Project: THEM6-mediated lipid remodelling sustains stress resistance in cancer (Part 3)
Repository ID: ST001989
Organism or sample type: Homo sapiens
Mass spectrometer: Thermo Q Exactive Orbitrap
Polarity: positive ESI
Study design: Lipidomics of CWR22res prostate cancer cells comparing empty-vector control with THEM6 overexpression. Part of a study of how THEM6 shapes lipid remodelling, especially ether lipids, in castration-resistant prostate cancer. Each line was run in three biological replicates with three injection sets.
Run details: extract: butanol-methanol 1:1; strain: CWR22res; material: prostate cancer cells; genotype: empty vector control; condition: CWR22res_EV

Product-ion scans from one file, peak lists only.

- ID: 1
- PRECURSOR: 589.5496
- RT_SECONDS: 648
m/z (Th)	Abund [%]
56.057	19
167.101	20
308.958	23
314.277	93
315.280	94
316.282	49
554.511	100
END

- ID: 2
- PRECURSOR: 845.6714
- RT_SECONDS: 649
m/z (Th)	Abund [%]
65.086	12
184.072	100
185.076	49
186.078	31
193.912	14
582.739	14
672.478	17
END

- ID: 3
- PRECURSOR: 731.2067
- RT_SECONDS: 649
m/z (Th)	Abund [%]
56.925	11
240.926	20
304.953	20
339.287	100
340.292	86
392.291	19
446.450	65
446.511	18
446.950	59
END

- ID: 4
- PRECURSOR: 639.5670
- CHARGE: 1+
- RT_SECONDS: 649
m/z (Th)	Abund [%]
83.544	19
111.648	25
156.345	21
330.644	22
339.288	92
340.292	100
604.531	91
END

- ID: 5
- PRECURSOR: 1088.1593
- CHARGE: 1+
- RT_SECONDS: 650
m/z (Th)	Abund [%]
77.495	74
91.291	82
91.295	100
401.284	88
442.635	92
END

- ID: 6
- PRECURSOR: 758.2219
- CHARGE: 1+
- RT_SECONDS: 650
m/z (Th)	Abund [%]
102.885	8
149.043	10
167.055	16
170.217	9
184.073	19
225.042	14
239.094	35
240.221	9
281.050	17
299.060	100
355.069	33
359.027	36
415.034	20
429.087	31
466.124	11
503.109	22
583.012	12
749.956	12
END

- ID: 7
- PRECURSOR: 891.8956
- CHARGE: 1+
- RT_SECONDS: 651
m/z (Th)	Abund [%]
65.951	9
87.862	10
117.944	11
246.807	12
285.717	11
341.352	100
371.846	13
449.474	11
605.597	52
634.748	12
891.892	58
END

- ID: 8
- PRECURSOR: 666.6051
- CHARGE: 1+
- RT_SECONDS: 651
m/z (Th)	Abund [%]
69.982	73
76.064	80
351.324	93
373.041	100
528.928	91
END

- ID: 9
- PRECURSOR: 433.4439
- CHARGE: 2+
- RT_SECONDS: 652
m/z (Th)	Abund [%]
68.066	4
75.345	5
85.138	4
88.947	5
119.394	4
268.300	8
312.288	10
314.327	7
341.350	10
343.921	6
353.503	5
433.442	100
496.656	6
526.838	5
578.718	5
588.521	5
691.418	6
842.842	6
END

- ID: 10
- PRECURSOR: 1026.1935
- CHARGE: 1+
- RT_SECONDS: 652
m/z (Th)	Abund [%]
91.043	58
183.077	59
214.057	87
221.220	59
239.096	73
317.005	76
402.719	63
652.307	82
728.922	100
END

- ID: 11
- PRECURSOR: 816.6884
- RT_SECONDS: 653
m/z (Th)	Abund [%]
184.073	100
186.077	1
END

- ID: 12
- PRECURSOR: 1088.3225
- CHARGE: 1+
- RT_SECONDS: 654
m/z (Th)	Abund [%]
91.096	45
109.939	56
237.079	100
355.067	88
505.012	52
510.567	56
548.749	58
586.980	57
END

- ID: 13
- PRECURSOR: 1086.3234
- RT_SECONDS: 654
m/z (Th)	Abund [%]
179.088	22
237.078	46
298.910	21
299.062	32
355.070	100
359.028	27
838.315	23
927.244	22
1029.037	26
END

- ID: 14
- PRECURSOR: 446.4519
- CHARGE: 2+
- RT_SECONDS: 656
m/z (Th)	Abund [%]
66.275	1
69.070	2
74.060	1
83.085	1
85.108	1
90.400	1
92.442	1
104.743	1
140.721	1
268.299	11
283.804	2
287.306	2
288.298	1
296.810	8
297.310	2
303.027	1
305.813	2
313.318	1
314.328	6
314.830	2
332.338	1
338.304	12
339.306	2
341.351	11
342.355	2
437.390	1
437.444	5
437.942	5
438.442	2
446.450	100
484.034	1
554.596	2
668.174	1
END

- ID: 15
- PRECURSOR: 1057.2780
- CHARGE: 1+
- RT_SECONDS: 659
m/z (Th)	Abund [%]
167.899	73
299.061	100
326.829	86
388.375	83
541.767	90
END

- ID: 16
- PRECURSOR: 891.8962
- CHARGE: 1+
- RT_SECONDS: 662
m/z (Th)	Abund [%]
319.870	37
334.218	37
341.351	100
605.590	78
639.291	39
887.473	39
END

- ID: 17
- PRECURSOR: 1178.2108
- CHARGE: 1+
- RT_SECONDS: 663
m/z (Th)	Abund [%]
113.141	79
131.095	85
156.996	81
243.939	84
276.184	84
320.820	90
321.196	94
746.615	100
END

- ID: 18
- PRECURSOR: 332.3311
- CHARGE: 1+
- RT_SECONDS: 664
m/z (Th)	Abund [%]
78.102	4
149.059	30
203.127	6
259.189	9
332.330	100
END

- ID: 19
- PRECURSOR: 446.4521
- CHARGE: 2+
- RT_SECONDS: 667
m/z (Th)	Abund [%]
74.986	3
81.070	3
246.471	4
268.299	7
314.328	5
317.828	4
338.303	11
341.352	12
437.445	5
437.944	5
446.450	100
449.311	4
760.903	4
END

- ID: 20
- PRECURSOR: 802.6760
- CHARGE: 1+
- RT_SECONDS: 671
m/z (Th)	Abund [%]
86.096	1
184.073	100
185.076	4
802.668	5
END

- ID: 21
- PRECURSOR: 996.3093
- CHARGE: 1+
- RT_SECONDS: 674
m/z (Th)	Abund [%]
146.853	22
153.150	26
223.063	26
299.063	31
355.070	100
359.028	43
364.281	25
371.100	52
554.436	25
727.664	31
736.420	29
812.435	28
END

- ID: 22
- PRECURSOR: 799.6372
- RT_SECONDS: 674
m/z (Th)	Abund [%]
74.009	37
86.096	42
92.066	39
126.119	44
173.915	55
184.075	44
529.470	53
740.559	100
END

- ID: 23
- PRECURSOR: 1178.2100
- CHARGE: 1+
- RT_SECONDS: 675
m/z (Th)	Abund [%]
102.623	83
165.356	89
184.909	86
256.439	96
624.499	100
1107.440	98
END

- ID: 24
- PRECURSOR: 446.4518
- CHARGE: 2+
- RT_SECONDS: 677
m/z (Th)	Abund [%]
62.877	6
65.949	6
67.926	6
74.060	7
80.285	7
91.293	14
109.348	8
143.982	9
446.450	100
514.656	9
552.776	9
END

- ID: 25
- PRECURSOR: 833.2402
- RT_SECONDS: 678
m/z (Th)	Abund [%]
60.958	7
62.911	7
64.091	6
73.047	12
78.012	7
149.045	10
167.055	20
206.793	9
221.082	10
225.043	10
239.094	35
281.050	11
299.060	56
300.062	27
340.019	11
353.789	9
355.068	100
356.069	87
359.030	13
360.843	8
409.439	10
415.035	17
416.031	17
429.086	18
430.085	12
END

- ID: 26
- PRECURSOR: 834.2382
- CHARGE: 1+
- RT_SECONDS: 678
m/z (Th)	Abund [%]
73.047	17
91.057	11
100.039	7
119.126	7
127.830	8
165.075	7
167.055	11
221.084	15
225.041	12
239.094	47
240.097	10
271.789	9
281.050	9
295.101	9
299.060	44
300.061	22
301.059	25
355.069	100
356.069	51
357.067	69
359.027	12
361.026	13
415.036	12
416.664	9
417.032	12
429.089	13
431.083	10
447.291	8
703.952	9
END

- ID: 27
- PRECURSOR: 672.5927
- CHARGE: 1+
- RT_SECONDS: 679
m/z (Th)	Abund [%]
63.074	84
83.914	81
200.925	93
235.954	93
260.265	91
294.028	100
361.369	95
END

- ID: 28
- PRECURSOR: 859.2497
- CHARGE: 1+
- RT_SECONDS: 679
m/z (Th)	Abund [%]
63.386	58
89.756	69
141.496	66
235.375	77
250.161	100
374.772	91
649.625	86
END

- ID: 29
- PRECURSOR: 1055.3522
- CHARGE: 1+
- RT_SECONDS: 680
m/z (Th)	Abund [%]
102.999	84
228.187	100
317.126	92
593.610	99
607.804	93
637.635	93
959.170	94
END

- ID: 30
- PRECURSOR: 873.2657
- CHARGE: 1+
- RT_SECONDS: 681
m/z (Th)	Abund [%]
70.533	49
73.280	52
81.811	52
91.292	100
170.695	60
201.841	52
END

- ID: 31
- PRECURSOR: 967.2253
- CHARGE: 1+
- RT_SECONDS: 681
m/z (Th)	Abund [%]
71.559	70
129.540	82
154.739	78
472.437	100
END

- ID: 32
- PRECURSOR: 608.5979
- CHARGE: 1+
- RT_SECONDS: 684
m/z (Th)	Abund [%]
71.986	18
148.985	21
196.243	22
236.236	36
250.252	100
257.296	20
590.592	38
END

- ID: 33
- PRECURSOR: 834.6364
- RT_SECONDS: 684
m/z (Th)	Abund [%]
66.070	7
73.047	8
149.044	13
167.055	20
221.084	18
225.042	11
235.798	8
239.094	38
240.096	9
281.050	13
299.060	40
300.062	22
301.058	17
355.068	100
356.070	49
357.066	65
358.067	13
361.274	45
417.031	14
430.082	10
431.087	16
474.366	13
505.101	12
END

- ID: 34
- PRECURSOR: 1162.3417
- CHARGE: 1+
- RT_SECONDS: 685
m/z (Th)	Abund [%]
136.067	68
237.078	75
355.069	100
379.308	72
435.982	70
524.159	76
678.604	88
816.913	82
1021.095	83
1052.665	99
END

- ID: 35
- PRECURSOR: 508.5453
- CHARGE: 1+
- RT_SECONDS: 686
m/z (Th)	Abund [%]
78.944	3
93.006	3
96.900	3
128.872	3
315.892	4
508.544	100
END

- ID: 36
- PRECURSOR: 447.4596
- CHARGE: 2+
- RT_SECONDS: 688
m/z (Th)	Abund [%]
71.085	4
74.557	3
75.793	3
76.630	3
111.387	3
141.449	3
209.190	4
212.651	3
268.300	8
292.714	3
309.537	3
314.328	7
340.319	13
341.352	7
382.311	4
416.817	4
428.698	4
438.455	5
439.443	5
447.458	100
514.329	4
END

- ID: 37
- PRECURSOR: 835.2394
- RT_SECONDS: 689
m/z (Th)	Abund [%]
74.949	59
197.844	69
260.738	67
265.802	67
355.068	75
356.067	100
357.064	81
406.245	69
420.077	63
449.165	70
618.953	69
773.552	77
END

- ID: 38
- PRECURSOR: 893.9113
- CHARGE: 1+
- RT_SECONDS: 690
m/z (Th)	Abund [%]
75.931	17
85.885	17
108.920	16
117.929	17
341.352	100
536.403	19
540.841	20
607.613	63
848.163	23
893.905	25
END

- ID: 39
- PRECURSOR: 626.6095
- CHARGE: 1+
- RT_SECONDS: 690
m/z (Th)	Abund [%]
50.463	38
86.741	48
91.294	100
101.156	55
110.772	50
153.084	53
256.764	54
333.820	52
END

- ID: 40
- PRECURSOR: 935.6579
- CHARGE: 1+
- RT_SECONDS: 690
m/z (Th)	Abund [%]
195.176	19
654.607	32
736.597	26
778.600	65
837.680	100
END
